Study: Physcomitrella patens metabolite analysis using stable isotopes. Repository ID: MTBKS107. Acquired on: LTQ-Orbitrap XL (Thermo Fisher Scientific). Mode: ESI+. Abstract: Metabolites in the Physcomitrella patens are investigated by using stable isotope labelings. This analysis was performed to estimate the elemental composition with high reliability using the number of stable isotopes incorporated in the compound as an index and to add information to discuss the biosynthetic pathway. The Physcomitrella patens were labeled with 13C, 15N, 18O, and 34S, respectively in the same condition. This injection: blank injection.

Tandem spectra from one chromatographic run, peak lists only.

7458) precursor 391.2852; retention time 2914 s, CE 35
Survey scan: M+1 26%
| m/z | rel. int. |
|---|---|
| 149.058 | 100 |
| 278.857 | 33 |
| 167.023 | 22 |
| 150.130 | 14 |
| 260.251 | 7 |
| 279.913 | 6 |
| 260.864 | 5 |
| 167.978 | 3 |
| 259.309 | 3 |

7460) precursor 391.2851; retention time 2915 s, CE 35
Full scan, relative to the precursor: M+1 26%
| m/z | rel. int. |
|---|---|
| 149.053 | 100 |
| 278.929 | 34 |
| 167.072 | 23 |
| 137.127 | 3 |

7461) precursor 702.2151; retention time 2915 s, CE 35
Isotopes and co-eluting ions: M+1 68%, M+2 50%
| m/z | rel. int. |
|---|---|
| 428.925 | 100 |
| 666.382 | 69 |
| 370.867 | 51 |
| 445.082 | 50 |
| 341.055 | 31 |
| 355.080 | 26 |
| 281.083 | 19 |
| 266.971 | 17 |
| 444.458 | 15 |
| 683.695 | 13 |
| 296.932 | 11 |
| 223.189 | 9 |
| 684.499 | 7 |
| 650.164 | 5 |

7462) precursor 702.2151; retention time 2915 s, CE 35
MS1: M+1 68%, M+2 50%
| m/z | rel. int. |
|---|---|
| 444.998 | 100 |
| 428.990 | 98 |
| 666.478 | 68 |
| 684.965 | 63 |
| 430.000 | 55 |
| 667.540 | 54 |
| 370.909 | 46 |
| 355.145 | 34 |
| 341.086 | 19 |
| 372.022 | 18 |
| 685.818 | 17 |
| 223.076 | 15 |
| 446.118 | 14 |
| 281.084 | 14 |

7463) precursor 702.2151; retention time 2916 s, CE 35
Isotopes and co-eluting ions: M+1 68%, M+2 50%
| m/z | rel. int. |
|---|---|
| 667.737 | 100 |
| 430.081 | 85 |
| 429.054 | 74 |
| 445.933 | 73 |
| 370.940 | 69 |
| 445.063 | 67 |
| 666.977 | 65 |
| 431.101 | 44 |
| 685.819 | 37 |
| 668.431 | 33 |
| 355.049 | 29 |
| 372.046 | 29 |
| 281.124 | 26 |
| 223.070 | 22 |

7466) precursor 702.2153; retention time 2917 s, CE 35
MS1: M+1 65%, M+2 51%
| m/z | rel. int. |
|---|---|
| 428.992 | 100 |
| 444.961 | 97 |
| 370.878 | 49 |
| 666.640 | 36 |
| 355.069 | 31 |
| 281.120 | 22 |
| 341.069 | 18 |
| 223.114 | 14 |
| 296.963 | 13 |
| 267.108 | 12 |
| 666.027 | 12 |
| 207.079 | 8 |
| 462.156 | 4 |
| 650.684 | 4 |

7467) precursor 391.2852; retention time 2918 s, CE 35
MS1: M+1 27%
| m/z | rel. int. |
|---|---|
| 149.044 | 100 |
| 278.890 | 28 |
| 166.983 | 24 |

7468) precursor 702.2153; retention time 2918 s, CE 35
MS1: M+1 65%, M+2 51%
| m/z | rel. int. |
|---|---|
| 444.874 | 100 |
| 429.005 | 82 |
| 370.914 | 62 |
| 666.701 | 47 |
| 666.018 | 35 |
| 355.101 | 27 |
| 430.030 | 25 |
| 341.033 | 23 |
| 281.208 | 20 |
| 267.103 | 17 |
| 223.153 | 14 |
| 667.654 | 13 |
| 296.790 | 13 |
| 685.409 | 12 |

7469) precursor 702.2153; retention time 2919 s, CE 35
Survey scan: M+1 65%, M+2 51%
| m/z | rel. int. |
|---|---|
| 429.941 | 100 |
| 445.977 | 73 |
| 667.593 | 65 |
| 429.097 | 58 |
| 444.962 | 49 |
| 372.072 | 39 |
| 370.921 | 39 |
| 431.048 | 36 |
| 668.532 | 33 |
| 666.887 | 30 |
| 355.070 | 24 |
| 686.373 | 24 |
| 222.995 | 20 |
| 340.985 | 20 |

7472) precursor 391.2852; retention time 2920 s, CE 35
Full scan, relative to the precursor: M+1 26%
| m/z | rel. int. |
|---|---|
| 149.082 | 100 |
| 278.886 | 33 |
| 166.992 | 24 |
| 260.276 | 13 |
| 137.102 | 2 |

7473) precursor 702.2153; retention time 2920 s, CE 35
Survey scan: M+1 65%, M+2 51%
| m/z | rel. int. |
|---|---|
| 428.983 | 100 |
| 444.927 | 72 |
| 666.391 | 59 |
| 370.910 | 34 |
| 340.998 | 29 |
| 355.085 | 28 |
| 683.786 | 23 |
| 281.137 | 18 |
| 267.102 | 16 |
| 223.170 | 15 |
| 296.745 | 11 |
| 589.383 | 9 |
| 207.110 | 5 |
| 684.546 | 5 |

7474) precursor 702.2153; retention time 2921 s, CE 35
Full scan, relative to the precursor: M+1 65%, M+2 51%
| m/z | rel. int. |
|---|---|
| 444.884 | 100 |
| 429.008 | 97 |
| 666.512 | 94 |
| 370.845 | 51 |
| 355.143 | 38 |
| 297.007 | 25 |
| 223.015 | 23 |
| 341.097 | 23 |
| 685.314 | 22 |
| 281.073 | 22 |
| 267.085 | 21 |
| 429.864 | 16 |
| 667.655 | 14 |
| 446.027 | 11 |

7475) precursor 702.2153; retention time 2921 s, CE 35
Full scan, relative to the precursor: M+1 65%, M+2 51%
| m/z | rel. int. |
|---|---|
| 667.853 | 100 |
| 430.056 | 95 |
| 445.952 | 68 |
| 428.934 | 64 |
| 667.100 | 53 |
| 444.934 | 53 |
| 370.895 | 49 |
| 431.037 | 39 |
| 446.986 | 38 |
| 371.967 | 37 |
| 281.198 | 32 |
| 355.080 | 30 |
| 356.156 | 25 |
| 668.744 | 24 |

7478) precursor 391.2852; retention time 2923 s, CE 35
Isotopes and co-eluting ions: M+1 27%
| m/z | rel. int. |
|---|---|
| 149.110 | 100 |
| 278.957 | 30 |
| 166.992 | 21 |
| 259.931 | 9 |
| 260.747 | 5 |
| 278.308 | 5 |
| 137.147 | 2 |

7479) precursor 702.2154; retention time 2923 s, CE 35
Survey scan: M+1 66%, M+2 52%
| m/z | rel. int. |
|---|---|
| 428.988 | 100 |
| 444.904 | 70 |
| 666.648 | 51 |
| 370.959 | 44 |
| 355.113 | 36 |
| 341.042 | 34 |
| 281.117 | 20 |
| 267.081 | 20 |
| 223.113 | 12 |
| 297.021 | 11 |
| 684.063 | 11 |
| 589.599 | 10 |
| 665.759 | 9 |
| 683.251 | 7 |

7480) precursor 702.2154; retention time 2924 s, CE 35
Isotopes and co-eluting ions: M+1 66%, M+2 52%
| m/z | rel. int. |
|---|---|
| 444.932 | 100 |
| 428.935 | 93 |
| 370.922 | 69 |
| 666.106 | 62 |
| 667.471 | 61 |
| 445.923 | 61 |
| 685.021 | 40 |
| 430.076 | 39 |
| 355.023 | 35 |
| 281.134 | 28 |
| 296.908 | 25 |
| 223.047 | 24 |
| 341.077 | 23 |
| 666.748 | 17 |

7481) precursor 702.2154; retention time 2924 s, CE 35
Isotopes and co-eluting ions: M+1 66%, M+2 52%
| m/z | rel. int. |
|---|---|
| 667.610 | 100 |
| 430.046 | 81 |
| 429.029 | 62 |
| 445.050 | 55 |
| 446.094 | 49 |
| 431.020 | 34 |
| 371.911 | 27 |
| 355.113 | 26 |
| 370.952 | 25 |
| 356.104 | 20 |
| 281.078 | 20 |
| 282.212 | 17 |
| 686.294 | 16 |
| 223.030 | 13 |

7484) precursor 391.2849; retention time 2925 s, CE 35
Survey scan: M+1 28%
| m/z | rel. int. |
|---|---|
| 149.071 | 100 |
| 278.884 | 32 |
| 167.024 | 22 |
| 259.735 | 3 |
| 137.153 | 2 |

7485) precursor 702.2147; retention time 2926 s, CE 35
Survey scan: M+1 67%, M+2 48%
| m/z | rel. int. |
|---|---|
| 429.078 | 100 |
| 445.009 | 66 |
| 666.750 | 56 |
| 370.998 | 47 |
| 355.098 | 28 |
| 341.088 | 26 |
| 665.957 | 25 |
| 281.049 | 22 |
| 589.359 | 13 |
| 296.904 | 13 |
| 267.040 | 13 |
| 428.359 | 12 |
| 683.839 | 12 |
| 223.161 | 10 |

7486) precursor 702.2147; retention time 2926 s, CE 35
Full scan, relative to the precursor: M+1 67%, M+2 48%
| m/z | rel. int. |
|---|---|
| 428.990 | 100 |
| 444.849 | 80 |
| 370.929 | 60 |
| 667.102 | 54 |
| 666.500 | 50 |
| 445.952 | 40 |
| 355.106 | 33 |
| 429.977 | 31 |
| 341.163 | 23 |
| 281.062 | 23 |
| 685.515 | 22 |
| 266.862 | 21 |
| 372.023 | 21 |
| 684.502 | 20 |

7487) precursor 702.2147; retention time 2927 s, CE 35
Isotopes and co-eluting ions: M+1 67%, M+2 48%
| m/z | rel. int. |
|---|---|
| 668.518 | 100 |
| 667.499 | 94 |
| 430.023 | 89 |
| 445.880 | 86 |
| 428.988 | 71 |
| 430.962 | 66 |
| 446.894 | 64 |
| 355.080 | 61 |
| 444.941 | 59 |
| 371.025 | 41 |
| 686.036 | 37 |
| 281.115 | 31 |
| 371.971 | 29 |
| 266.979 | 27 |

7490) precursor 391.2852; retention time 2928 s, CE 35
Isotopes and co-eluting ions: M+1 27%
| m/z | rel. int. |
|---|---|
| 149.051 | 100 |
| 278.854 | 35 |
| 167.027 | 22 |
| 137.075 | 2 |
| 259.245 | 2 |

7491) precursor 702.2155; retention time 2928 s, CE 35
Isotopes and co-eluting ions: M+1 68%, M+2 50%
| m/z | rel. int. |
|---|---|
| 429.073 | 100 |
| 444.865 | 69 |
| 666.363 | 58 |
| 370.965 | 43 |
| 341.134 | 32 |
| 355.187 | 26 |
| 281.134 | 18 |
| 266.984 | 16 |
| 223.109 | 14 |
| 684.017 | 13 |
| 296.905 | 9 |
| 683.111 | 9 |
| 589.532 | 7 |
| 325.105 | 5 |

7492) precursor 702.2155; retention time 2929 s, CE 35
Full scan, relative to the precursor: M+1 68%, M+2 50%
| m/z | rel. int. |
|---|---|
| 428.970 | 100 |
| 444.903 | 74 |
| 666.801 | 49 |
| 370.910 | 42 |
| 355.129 | 36 |
| 666.008 | 25 |
| 341.090 | 22 |
| 685.230 | 18 |
| 267.069 | 18 |
| 667.641 | 17 |
| 297.099 | 17 |
| 429.947 | 16 |
| 223.105 | 12 |
| 650.502 | 11 |

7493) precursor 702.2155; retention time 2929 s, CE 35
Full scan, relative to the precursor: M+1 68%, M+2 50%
| m/z | rel. int. |
|---|---|
| 445.818 | 100 |
| 431.074 | 98 |
| 667.764 | 91 |
| 429.015 | 88 |
| 429.989 | 70 |
| 444.806 | 66 |
| 446.997 | 63 |
| 668.587 | 59 |
| 371.926 | 56 |
| 667.043 | 55 |
| 371.043 | 52 |
| 685.415 | 32 |
| 341.123 | 30 |
| 686.477 | 29 |

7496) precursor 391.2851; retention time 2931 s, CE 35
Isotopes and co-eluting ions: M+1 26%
| m/z | rel. int. |
|---|---|
| 149.046 | 100 |
| 279.094 | 23 |
| 167.024 | 22 |
| 259.768 | 4 |
| 137.092 | 2 |

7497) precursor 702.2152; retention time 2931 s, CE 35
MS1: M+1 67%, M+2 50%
| m/z | rel. int. |
|---|---|
| 429.112 | 100 |
| 444.871 | 78 |
| 666.553 | 52 |
| 370.883 | 37 |
| 355.104 | 29 |
| 341.065 | 26 |
| 281.130 | 26 |
| 267.128 | 15 |
| 223.035 | 13 |
| 589.330 | 12 |
| 683.784 | 11 |
| 296.935 | 9 |
| 207.104 | 8 |
| 684.458 | 7 |

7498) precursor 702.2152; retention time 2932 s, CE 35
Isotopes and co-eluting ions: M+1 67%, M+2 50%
| m/z | rel. int. |
|---|---|
| 429.022 | 100 |
| 444.895 | 88 |
| 667.453 | 74 |
| 666.551 | 45 |
| 445.980 | 34 |
| 430.033 | 33 |
| 370.900 | 32 |
| 281.073 | 30 |
| 355.105 | 28 |
| 685.485 | 28 |
| 371.939 | 22 |
| 684.868 | 18 |
| 296.976 | 17 |
| 683.728 | 16 |

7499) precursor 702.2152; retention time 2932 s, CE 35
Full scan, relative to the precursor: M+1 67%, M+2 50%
| m/z | rel. int. |
|---|---|
| 667.658 | 100 |
| 429.990 | 79 |
| 445.975 | 75 |
| 445.186 | 74 |
| 370.903 | 57 |
| 429.017 | 44 |
| 371.989 | 37 |
| 446.971 | 34 |
| 668.646 | 33 |
| 684.882 | 31 |
| 355.078 | 26 |
| 686.110 | 24 |
| 356.256 | 23 |
| 666.832 | 21 |

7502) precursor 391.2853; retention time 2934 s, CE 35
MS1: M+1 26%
| m/z | rel. int. |
|---|---|
| 149.081 | 100 |
| 278.931 | 32 |
| 166.982 | 23 |
| 278.319 | 5 |
| 137.180 | 2 |

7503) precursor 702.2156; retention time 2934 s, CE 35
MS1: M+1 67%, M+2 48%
| m/z | rel. int. |
|---|---|
| 428.981 | 100 |
| 666.477 | 68 |
| 444.995 | 62 |
| 370.899 | 38 |
| 340.982 | 31 |
| 355.060 | 30 |
| 281.127 | 25 |
| 589.459 | 17 |
| 267.056 | 15 |
| 683.502 | 10 |
| 223.037 | 9 |
| 684.352 | 9 |
| 251.128 | 8 |
| 297.103 | 8 |

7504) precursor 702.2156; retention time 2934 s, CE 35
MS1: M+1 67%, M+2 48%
| m/z | rel. int. |
|---|---|
| 444.854 | 100 |
| 428.980 | 94 |
| 429.992 | 83 |
| 667.727 | 69 |
| 445.909 | 60 |
| 685.196 | 52 |
| 355.071 | 50 |
| 666.787 | 49 |
| 281.214 | 42 |
| 370.939 | 40 |
| 341.045 | 31 |
| 371.903 | 30 |
| 342.045 | 27 |
| 223.109 | 24 |

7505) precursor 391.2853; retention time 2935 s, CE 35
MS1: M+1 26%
| m/z | rel. int. |
|---|---|
| 149.079 | 100 |
| 278.862 | 33 |
| 166.996 | 25 |
| 150.050 | 13 |
| 279.937 | 7 |
| 259.720 | 4 |
| 168.098 | 3 |

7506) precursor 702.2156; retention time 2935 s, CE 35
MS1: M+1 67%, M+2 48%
| m/z | rel. int. |
|---|---|
| 430.969 | 100 |
| 430.119 | 70 |
| 428.959 | 68 |
| 445.909 | 55 |
| 444.807 | 52 |
| 446.935 | 50 |
| 355.082 | 45 |
| 668.716 | 42 |
| 685.466 | 41 |
| 667.107 | 34 |
| 370.899 | 33 |
| 667.925 | 32 |
| 371.831 | 30 |
| 281.224 | 27 |

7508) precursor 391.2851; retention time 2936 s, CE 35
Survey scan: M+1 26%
| m/z | rel. int. |
|---|---|
| 149.084 | 100 |
| 278.898 | 33 |
| 167.099 | 21 |
| 137.173 | 3 |

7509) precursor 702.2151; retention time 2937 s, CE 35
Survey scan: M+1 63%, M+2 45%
| m/z | rel. int. |
|---|---|
| 429.129 | 100 |
| 444.948 | 67 |
| 666.524 | 58 |
| 370.868 | 43 |
| 355.180 | 40 |
| 341.105 | 35 |
| 589.363 | 28 |
| 281.071 | 21 |
| 296.987 | 20 |
| 267.065 | 17 |
| 428.522 | 12 |
| 684.327 | 10 |
| 665.432 | 8 |
| 207.064 | 8 |

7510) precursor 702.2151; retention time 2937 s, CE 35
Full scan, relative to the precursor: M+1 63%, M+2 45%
| m/z | rel. int. |
|---|---|
| 428.966 | 100 |
| 371.046 | 44 |
| 444.857 | 43 |
| 430.034 | 41 |
| 667.001 | 38 |
| 685.332 | 28 |
| 667.830 | 27 |
| 446.050 | 17 |
| 355.062 | 15 |
| 341.074 | 14 |
| 223.038 | 14 |
| 281.038 | 13 |
| 666.013 | 13 |
| 207.104 | 12 |

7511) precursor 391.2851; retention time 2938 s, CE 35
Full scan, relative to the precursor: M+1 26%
| m/z | rel. int. |
|---|---|
| 149.065 | 100 |
| 279.036 | 34 |
| 167.081 | 24 |
| 150.154 | 17 |
| 279.950 | 11 |
| 168.125 | 5 |

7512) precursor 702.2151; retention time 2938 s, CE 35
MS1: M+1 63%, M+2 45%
| m/z | rel. int. |
|---|---|
| 668.475 | 100 |
| 431.082 | 97 |
| 429.042 | 71 |
| 445.898 | 67 |
| 444.853 | 54 |
| 446.919 | 53 |
| 430.019 | 50 |
| 370.969 | 45 |
| 667.230 | 32 |
| 356.046 | 31 |
| 373.012 | 28 |
| 371.992 | 28 |
| 685.305 | 24 |
| 281.110 | 20 |

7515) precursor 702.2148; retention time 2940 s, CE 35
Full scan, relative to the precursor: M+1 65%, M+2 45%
| m/z | rel. int. |
|---|---|
| 429.026 | 100 |
| 444.921 | 67 |
| 666.561 | 47 |
| 370.992 | 38 |
| 355.136 | 28 |
| 341.080 | 26 |
| 281.064 | 21 |
| 589.386 | 20 |
| 266.954 | 16 |
| 683.938 | 15 |
| 223.177 | 15 |
| 665.885 | 13 |
| 296.938 | 12 |
| 206.907 | 7 |

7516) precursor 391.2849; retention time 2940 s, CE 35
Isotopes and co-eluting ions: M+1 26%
| m/z | rel. int. |
|---|---|
| 149.094 | 100 |
| 278.851 | 35 |
| 150.102 | 17 |
| 167.014 | 17 |
| 280.043 | 8 |
| 259.898 | 5 |
| 167.954 | 3 |

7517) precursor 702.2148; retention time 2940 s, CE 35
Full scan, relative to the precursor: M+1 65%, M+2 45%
| m/z | rel. int. |
|---|---|
| 429.008 | 100 |
| 444.969 | 72 |
| 370.964 | 46 |
| 666.846 | 42 |
| 429.992 | 40 |
| 685.199 | 38 |
| 446.010 | 29 |
| 667.611 | 28 |
| 355.140 | 23 |
| 666.181 | 20 |
| 281.212 | 18 |
| 223.139 | 14 |
| 653.213 | 14 |
| 341.017 | 13 |

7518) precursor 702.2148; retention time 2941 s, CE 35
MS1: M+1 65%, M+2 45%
| m/z | rel. int. |
|---|---|
| 445.902 | 100 |
| 668.509 | 91 |
| 431.060 | 76 |
| 446.998 | 73 |
| 430.025 | 71 |
| 370.917 | 59 |
| 667.657 | 59 |
| 341.188 | 55 |
| 355.139 | 53 |
| 428.951 | 48 |
| 444.866 | 39 |
| 357.166 | 38 |
| 372.145 | 37 |
| 685.499 | 37 |

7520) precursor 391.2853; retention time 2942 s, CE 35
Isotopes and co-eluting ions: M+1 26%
| m/z | rel. int. |
|---|---|
| 149.068 | 100 |
| 278.907 | 33 |
| 167.026 | 23 |
| 260.198 | 14 |
| 137.159 | 3 |

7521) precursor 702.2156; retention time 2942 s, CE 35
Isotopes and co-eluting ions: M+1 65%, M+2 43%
| m/z | rel. int. |
|---|---|
| 428.984 | 100 |
| 444.942 | 71 |
| 666.675 | 48 |
| 370.874 | 38 |
| 355.166 | 28 |
| 341.094 | 28 |
| 589.400 | 25 |
| 665.823 | 25 |
| 296.916 | 20 |
| 281.096 | 20 |
| 267.094 | 18 |
| 207.217 | 9 |
| 683.649 | 9 |
| 684.505 | 9 |

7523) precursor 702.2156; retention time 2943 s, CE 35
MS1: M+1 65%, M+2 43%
| m/z | rel. int. |
|---|---|
| 428.945 | 100 |
| 444.865 | 84 |
| 430.047 | 68 |
| 667.415 | 53 |
| 666.561 | 50 |
| 685.117 | 48 |
| 445.918 | 48 |
| 370.994 | 33 |
| 341.141 | 32 |
| 354.875 | 30 |
| 371.992 | 29 |
| 590.514 | 17 |
| 684.040 | 15 |
| 281.109 | 14 |

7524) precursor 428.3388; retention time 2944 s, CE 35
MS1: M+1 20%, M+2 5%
| m/z | rel. int. |
|---|---|
| 387.327 | 100 |
| 404.388 | 74 |
| 410.239 | 36 |
| 396.938 | 32 |
| 411.295 | 28 |
| 405.108 | 27 |
| 386.726 | 22 |
| 324.317 | 18 |
| 409.219 | 16 |
| 341.227 | 15 |
| 379.133 | 14 |
| 271.089 | 13 |
| 382.156 | 13 |
| 316.380 | 12 |

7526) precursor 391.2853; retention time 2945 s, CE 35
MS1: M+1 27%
| m/z | rel. int. |
|---|---|
| 149.105 | 100 |
| 278.889 | 35 |
| 167.012 | 21 |
| 259.711 | 3 |
| 137.106 | 2 |

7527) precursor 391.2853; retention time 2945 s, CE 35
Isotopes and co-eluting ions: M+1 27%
| m/z | rel. int. |
|---|---|
| 149.054 | 100 |
| 278.845 | 33 |
| 166.965 | 23 |
| 150.145 | 14 |
| 279.940 | 7 |
| 168.082 | 3 |

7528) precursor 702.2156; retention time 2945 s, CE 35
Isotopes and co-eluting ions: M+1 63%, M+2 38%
| m/z | rel. int. |
|---|---|
| 429.089 | 100 |
| 444.902 | 78 |
| 666.635 | 39 |
| 355.126 | 35 |
| 341.020 | 32 |
| 371.092 | 27 |
| 589.451 | 23 |
| 267.062 | 20 |
| 281.069 | 17 |
| 685.202 | 17 |
| 684.278 | 16 |
| 223.145 | 15 |
| 296.956 | 13 |
| 207.175 | 12 |

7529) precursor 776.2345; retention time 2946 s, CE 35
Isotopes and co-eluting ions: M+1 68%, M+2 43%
| m/z | rel. int. |
|---|---|
| 759.400 | 100 |
| 281.100 | 26 |
| 502.927 | 25 |
| 758.735 | 16 |
| 739.994 | 14 |
| 428.950 | 13 |
| 521.276 | 12 |
| 355.108 | 12 |
| 267.114 | 11 |
| 370.858 | 10 |
| 740.752 | 9 |
| 269.115 | 9 |
| 507.043 | 8 |
| 537.797 | 7 |

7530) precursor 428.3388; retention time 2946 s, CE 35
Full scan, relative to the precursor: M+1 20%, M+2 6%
| m/z | rel. int. |
|---|---|
| 387.332 | 100 |
| 341.070 | 37 |
| 404.884 | 36 |
| 404.047 | 27 |
| 410.360 | 21 |
| 412.158 | 12 |
| 397.149 | 12 |
| 386.698 | 10 |
| 411.340 | 7 |
| 271.134 | 7 |
| 171.006 | 7 |
| 366.355 | 6 |
| 379.257 | 5 |
| 368.385 | 4 |

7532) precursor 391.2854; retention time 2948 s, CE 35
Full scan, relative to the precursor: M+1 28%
| m/z | rel. int. |
|---|---|
| 149.064 | 100 |
| 278.941 | 29 |
| 167.063 | 21 |
| 278.299 | 4 |
| 137.097 | 3 |

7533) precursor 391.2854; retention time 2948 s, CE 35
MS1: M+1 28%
| m/z | rel. int. |
|---|---|
| 149.050 | 100 |
| 278.901 | 34 |
| 167.092 | 21 |
| 150.045 | 15 |
| 279.909 | 9 |
| 168.133 | 4 |
| 277.963 | 2 |

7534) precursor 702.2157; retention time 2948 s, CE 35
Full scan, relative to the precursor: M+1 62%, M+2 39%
| m/z | rel. int. |
|---|---|
| 429.073 | 100 |
| 444.877 | 75 |
| 666.641 | 62 |
| 355.119 | 44 |
| 370.903 | 35 |
| 665.935 | 30 |
| 341.156 | 23 |
| 589.254 | 22 |
| 267.099 | 18 |
| 281.184 | 16 |
| 223.213 | 15 |
| 297.016 | 13 |
| 683.585 | 13 |
| 685.281 | 13 |

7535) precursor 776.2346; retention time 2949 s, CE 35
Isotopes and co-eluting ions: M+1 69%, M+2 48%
| m/z | rel. int. |
|---|---|
| 759.490 | 100 |
| 740.545 | 36 |
| 281.089 | 26 |
| 521.228 | 20 |
| 758.773 | 19 |
| 503.156 | 18 |
| 429.132 | 18 |
| 502.508 | 14 |
| 267.154 | 12 |
| 355.117 | 11 |
| 371.026 | 9 |
| 520.404 | 7 |
| 265.089 | 7 |
| 269.234 | 7 |

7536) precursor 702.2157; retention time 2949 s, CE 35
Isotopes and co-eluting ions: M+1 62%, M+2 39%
| m/z | rel. int. |
|---|---|
| 430.094 | 100 |
| 444.856 | 65 |
| 429.041 | 61 |
| 685.315 | 59 |
| 370.994 | 44 |
| 667.704 | 44 |
| 666.820 | 43 |
| 684.509 | 38 |
| 590.421 | 35 |
| 341.181 | 27 |
| 372.076 | 26 |
| 445.849 | 24 |
| 267.172 | 20 |
| 355.167 | 20 |

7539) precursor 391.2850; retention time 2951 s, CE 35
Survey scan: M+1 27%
| m/z | rel. int. |
|---|---|
| 149.093 | 100 |
| 278.972 | 29 |
| 167.071 | 23 |
| 150.051 | 16 |
| 260.249 | 10 |
| 279.942 | 9 |
| 278.198 | 4 |
| 168.078 | 4 |
| 261.055 | 4 |

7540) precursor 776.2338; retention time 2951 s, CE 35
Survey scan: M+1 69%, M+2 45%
| m/z | rel. int. |
|---|---|
| 759.448 | 100 |
| 740.550 | 32 |
| 281.044 | 30 |
| 444.768 | 21 |
| 758.835 | 19 |
| 521.342 | 19 |
| 502.831 | 18 |
| 429.101 | 15 |
| 518.792 | 11 |
| 370.989 | 9 |
| 267.087 | 9 |
| 354.956 | 9 |
| 340.927 | 7 |
| 269.138 | 7 |

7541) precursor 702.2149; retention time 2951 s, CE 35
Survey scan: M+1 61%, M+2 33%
| m/z | rel. int. |
|---|---|
| 429.065 | 100 |
| 444.888 | 54 |
| 370.960 | 31 |
| 666.669 | 29 |
| 589.474 | 26 |
| 355.205 | 24 |
| 666.003 | 22 |
| 341.200 | 21 |
| 683.370 | 19 |
| 281.169 | 18 |
| 266.992 | 15 |
| 685.366 | 14 |
| 297.021 | 8 |
| 223.054 | 7 |
